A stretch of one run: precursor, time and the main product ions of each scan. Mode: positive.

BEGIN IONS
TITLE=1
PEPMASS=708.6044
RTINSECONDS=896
663.360 100
664.361 45
607.238 29
608.281 13
665.331 9
641.395 8
606.865 6
640.295 6
540.116 6
660.178 5
END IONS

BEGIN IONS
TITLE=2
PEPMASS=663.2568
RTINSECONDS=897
607.265 100
551.143 54
494.985 44
608.264 25
552.177 24
335.977 17
549.112 17
624.219 16
608.453 15
174.991 15
END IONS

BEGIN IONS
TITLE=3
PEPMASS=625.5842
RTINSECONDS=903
425.151 100
499.294 75
426.148 60
513.097 60
375.111 57
271.079 48
525.193 48
559.147 48
374.115 48
514.116 47
END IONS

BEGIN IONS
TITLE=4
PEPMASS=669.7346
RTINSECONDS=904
495.928 100
331.834 85
488.147 75
509.115 72
453.084 63
366.428 47
599.147 46
436.116 43
610.459 39
624.304 37
END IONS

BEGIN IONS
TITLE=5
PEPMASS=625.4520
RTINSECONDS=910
623.389 100
607.312 75
369.161 42
521.335 34
542.366 34
280.022 32
497.220 32
217.959 22
588.491 22
581.303 21
END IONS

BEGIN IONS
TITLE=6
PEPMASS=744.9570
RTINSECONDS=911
664.337 100
664.502 49
661.291 43
660.837 29
619.178 26
665.331 24
663.208 23
662.304 23
662.554 23
407.772 22
END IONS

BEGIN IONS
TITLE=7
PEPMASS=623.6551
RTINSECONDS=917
328.996 100
525.178 60
543.117 53
265.022 44
366.928 33
369.019 32
439.053 24
559.424 24
299.148 23
453.115 21
END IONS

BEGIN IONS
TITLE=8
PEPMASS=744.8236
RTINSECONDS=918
664.405 100
436.991 40
682.304 31
742.955 31
663.361 26
583.211 26
487.234 23
697.303 22
665.247 20
391.178 19
END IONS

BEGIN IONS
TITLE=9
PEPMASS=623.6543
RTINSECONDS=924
539.311 100
251.084 85
605.242 84
579.183 79
355.115 78
483.241 50
538.147 43
522.771 40
339.084 39
370.115 38
END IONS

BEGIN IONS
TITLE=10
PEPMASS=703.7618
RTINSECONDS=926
661.116 100
681.898 96
577.210 81
569.232 75
559.268 75
284.959 71
418.998 69
496.115 68
645.303 68
647.522 65
END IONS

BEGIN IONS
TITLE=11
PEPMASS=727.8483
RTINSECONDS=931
527.182 100
499.189 40
677.301 33
665.272 27
638.272 27
471.176 26
438.148 22
524.687 19
532.115 19
645.179 18
END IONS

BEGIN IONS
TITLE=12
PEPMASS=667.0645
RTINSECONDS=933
648.170 100
524.187 76
612.928 67
467.693 63
641.835 61
330.147 61
523.304 50
381.147 43
553.459 40
640.585 40
END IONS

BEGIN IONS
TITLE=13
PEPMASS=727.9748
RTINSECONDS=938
681.219 100
682.258 36
474.107 31
680.647 31
619.225 27
503.611 25
232.991 23
683.459 22
621.320 22
551.022 20
END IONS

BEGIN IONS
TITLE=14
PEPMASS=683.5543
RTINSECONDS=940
483.188 100
455.113 97
603.462 79
668.360 71
267.086 67
458.116 58
268.959 57
584.211 53
444.178 47
639.214 45
END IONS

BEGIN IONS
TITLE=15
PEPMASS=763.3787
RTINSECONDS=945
682.307 100
683.402 29
682.474 25
684.474 17
681.362 15
561.154 13
681.950 13
683.060 11
491.084 9
638.254 8
END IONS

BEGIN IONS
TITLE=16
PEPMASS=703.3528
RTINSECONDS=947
701.446 100
418.997 57
692.366 21
525.225 18
420.897 17
685.961 17
578.272 16
569.205 16
621.306 15
501.026 15
END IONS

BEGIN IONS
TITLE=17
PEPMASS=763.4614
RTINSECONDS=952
619.365 100
447.099 75
351.022 71
485.026 64
737.477 61
554.710 56
583.211 50
681.956 50
475.148 49
524.137 43
END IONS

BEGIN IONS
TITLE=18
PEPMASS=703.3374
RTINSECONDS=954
701.309 100
685.116 98
459.024 72
569.233 52
665.272 46
283.053 43
673.804 40
592.397 38
477.084 38
503.171 37
END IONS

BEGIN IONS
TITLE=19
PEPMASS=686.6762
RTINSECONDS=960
274.987 100
603.196 57
669.300 56
398.929 37
438.991 30
466.522 28
668.289 27
505.336 27
286.771 25
525.022 24
END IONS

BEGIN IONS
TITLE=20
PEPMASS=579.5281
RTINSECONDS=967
226.905 100
503.178 39
332.928 25
286.897 19
518.554 19
563.303 18
500.115 16
532.928 16
227.913 14
495.959 11
END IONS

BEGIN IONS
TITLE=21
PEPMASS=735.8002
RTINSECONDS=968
654.357 100
615.269 69
456.162 46
474.294 38
616.350 38
538.184 37
276.131 31
715.117 30
620.335 29
539.648 25
END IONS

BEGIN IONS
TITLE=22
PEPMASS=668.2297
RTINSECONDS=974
587.299 100
588.355 65
666.616 22
557.027 20
586.302 19
410.241 18
568.960 16
480.398 13
463.334 12
602.929 12
END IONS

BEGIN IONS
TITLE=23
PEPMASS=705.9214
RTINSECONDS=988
679.364 100
621.339 93
495.095 92
516.616 81
467.109 77
383.108 70
640.303 62
574.187 60
545.246 58
466.063 56
END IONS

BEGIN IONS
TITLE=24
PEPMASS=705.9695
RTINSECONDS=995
621.258 100
389.005 89
698.960 86
363.747 74
344.022 70
394.115 68
704.336 63
688.514 63
409.022 60
447.045 60
END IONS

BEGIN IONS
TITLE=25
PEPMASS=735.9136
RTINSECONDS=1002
615.358 100
616.356 32
654.322 5
571.156 4
618.389 3
617.266 3
655.257 3
681.693 3
633.428 2
527.022 2
END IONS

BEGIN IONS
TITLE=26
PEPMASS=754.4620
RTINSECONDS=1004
467.011 100
737.462 74
506.148 72
453.039 71
730.116 69
489.773 64
574.696 64
752.445 63
619.429 60
597.862 57
END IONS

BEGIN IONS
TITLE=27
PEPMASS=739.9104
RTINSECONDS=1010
431.038 100
547.171 93
550.805 75
679.434 72
545.692 70
402.168 66
524.148 64
561.228 60
583.335 60
490.241 58
END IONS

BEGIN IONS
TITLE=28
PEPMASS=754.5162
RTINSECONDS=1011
712.268 100
568.165 77
651.227 66
713.393 64
456.180 62
598.774 51
670.842 50
473.115 47
605.803 46
709.390 45
END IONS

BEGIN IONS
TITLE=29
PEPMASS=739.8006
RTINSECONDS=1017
558.421 100
559.440 53
276.088 43
259.077 41
560.522 26
576.393 23
690.428 23
626.772 21
656.159 21
577.261 20
END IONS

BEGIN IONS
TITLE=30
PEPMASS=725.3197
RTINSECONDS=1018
643.005 100
439.004 84
447.036 80
389.065 76
723.491 73
483.023 65
719.209 65
341.991 61
641.308 56
216.023 55
END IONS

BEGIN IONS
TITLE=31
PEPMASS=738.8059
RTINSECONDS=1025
558.409 100
576.361 39
276.097 38
559.441 30
560.475 21
277.097 15
259.121 13
561.453 11
300.102 9
577.330 7
END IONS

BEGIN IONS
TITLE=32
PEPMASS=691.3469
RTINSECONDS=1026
571.239 100
571.368 37
551.444 36
643.268 36
437.306 33
410.192 32
608.232 29
550.350 20
298.334 20
689.514 20
END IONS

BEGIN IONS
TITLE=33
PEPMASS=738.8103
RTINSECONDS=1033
558.407 100
559.426 33
276.141 32
576.348 26
560.522 22
259.107 18
577.360 12
561.385 12
300.169 10
277.154 8
END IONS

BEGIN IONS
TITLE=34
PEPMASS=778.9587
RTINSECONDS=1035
496.204 100
598.371 32
616.403 29
497.126 28
736.330 26
376.901 20
697.903 20
737.231 19
760.540 19
633.803 16
END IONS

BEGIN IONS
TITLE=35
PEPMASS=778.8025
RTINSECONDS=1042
496.119 100
616.555 49
737.242 46
695.179 45
537.240 40
635.022 38
762.533 36
497.236 36
597.443 31
696.185 31
END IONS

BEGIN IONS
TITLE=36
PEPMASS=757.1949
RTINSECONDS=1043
738.507 100
739.442 45
576.424 22
577.391 15
740.406 5
740.654 4
736.891 2
661.647 2
END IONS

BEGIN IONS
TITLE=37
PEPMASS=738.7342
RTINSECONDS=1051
558.411 100
276.196 27
559.401 26
576.365 26
696.020 20
560.438 15
561.517 13
577.437 12
259.251 11
724.318 10
END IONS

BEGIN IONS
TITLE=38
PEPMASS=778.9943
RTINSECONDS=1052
762.537 100
369.115 73
738.230 69
644.082 68
732.110 67
496.085 58
736.178 54
732.464 47
729.897 45
549.525 41
END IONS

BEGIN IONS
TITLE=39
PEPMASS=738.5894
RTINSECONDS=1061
558.427 100
696.065 85
276.073 56
559.407 51
396.038 41
655.275 34
560.325 34
717.203 30
668.741 30
720.176 28
END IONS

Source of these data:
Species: Fungi
Mass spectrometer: amaZon X
Preparation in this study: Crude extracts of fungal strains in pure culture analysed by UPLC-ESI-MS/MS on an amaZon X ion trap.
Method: UPLC-ESI-MS/MS, amaZon X
Setting: root endosphere isolate
Material: crude extract of pure fungal culture
Dataset: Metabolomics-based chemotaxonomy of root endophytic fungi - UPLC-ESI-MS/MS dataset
